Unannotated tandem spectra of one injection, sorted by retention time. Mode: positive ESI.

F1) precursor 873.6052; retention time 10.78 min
# MZ|norm. int.
873.6029|1.000
284.8132|0.020

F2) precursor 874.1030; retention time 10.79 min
# MZ|norm. int.
874.1022|1.000
872.5953|0.046
871.6209|0.018
183.0603|0.015

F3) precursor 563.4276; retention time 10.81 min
# MZ|norm. int.
563.4263|1.000
561.3949|0.194
561.3315|0.060
560.5188|0.063
560.4100|0.036
339.1481|0.032
327.3322|0.072
311.3170|0.033
310.3087|0.295
299.3052|0.063
283.2754|0.043
282.2758|0.363
281.2956|0.062
237.1107|0.031
209.1150|0.040
209.0746|0.032
197.0771|0.038
123.0793|0.039

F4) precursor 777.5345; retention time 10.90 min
# MZ|norm. int.
777.5371|1.000
775.5754|0.038
775.5298|0.024
774.5420|0.021
429.0950|0.022
371.1008|0.030
369.1884|0.020
357.0709|0.023
355.0713|0.091
285.0053|0.024
237.1105|0.046
223.0598|0.035
209.0796|0.023

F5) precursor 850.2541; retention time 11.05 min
# MZ|norm. int.
445.1176|0.131
430.0868|0.112
429.0902|0.231
373.0829|0.104
372.0995|0.182
371.1004|0.410
360.0309|0.096
359.0267|0.249
357.0664|0.209
356.0678|0.408
355.0693|1.000
341.0182|0.108
300.0644|0.110
299.0630|0.373
297.0792|0.093
285.0073|0.197
281.0492|0.199
223.0609|0.141

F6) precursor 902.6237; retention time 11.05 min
# MZ|norm. int.
902.6228|1.000
401.1788|0.020

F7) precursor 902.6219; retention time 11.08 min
# MZ|norm. int.
902.6227|1.000
162.9072|0.020

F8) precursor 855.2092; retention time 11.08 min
# MZ|norm. int.
855.2087|1.000
445.1221|0.058
431.0849|0.141
430.0911|0.060
373.0953|0.072
372.0982|0.054
359.0277|0.129
358.0663|0.064
357.0690|0.205
356.0672|0.240
355.0688|0.242
342.0191|0.064
301.0608|0.063
299.0653|0.078
285.0084|0.057
282.0470|0.068
225.0485|0.055
149.0441|0.053

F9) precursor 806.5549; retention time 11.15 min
# MZ|norm. int.
806.5544|1.000
804.5647|0.019
641.3502|0.022
357.1609|0.023
209.0763|0.025
161.0964|0.020

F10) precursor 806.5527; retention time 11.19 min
# MZ|norm. int.
806.5555|1.000
803.5797|0.032
349.1675|0.030
307.1465|0.026
295.1519|0.028
217.1028|0.025

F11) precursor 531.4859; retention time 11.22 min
# MZ|norm. int.
531.4861|1.000
529.4127|0.049
529.3661|0.020
408.7912|0.020
381.8010|0.019
363.1754|0.019
334.8050|0.018
318.7865|0.020
197.0773|0.021
191.0668|0.019
190.8999|0.038

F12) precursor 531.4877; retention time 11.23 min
# MZ|norm. int.
531.4852|1.000
529.3850|0.040
363.7874|0.021
211.0915|0.029
197.0773|0.020
184.8845|0.026
181.0821|0.029
161.0191|0.021
80.9461|0.026

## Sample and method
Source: Homo sapiens
Acquired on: maXis
Preparation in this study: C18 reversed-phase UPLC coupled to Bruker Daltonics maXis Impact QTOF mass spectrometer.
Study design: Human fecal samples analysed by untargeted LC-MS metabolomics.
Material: feces
Method: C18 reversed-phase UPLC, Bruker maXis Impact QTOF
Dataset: ONR - Human- QTOF
MassIVE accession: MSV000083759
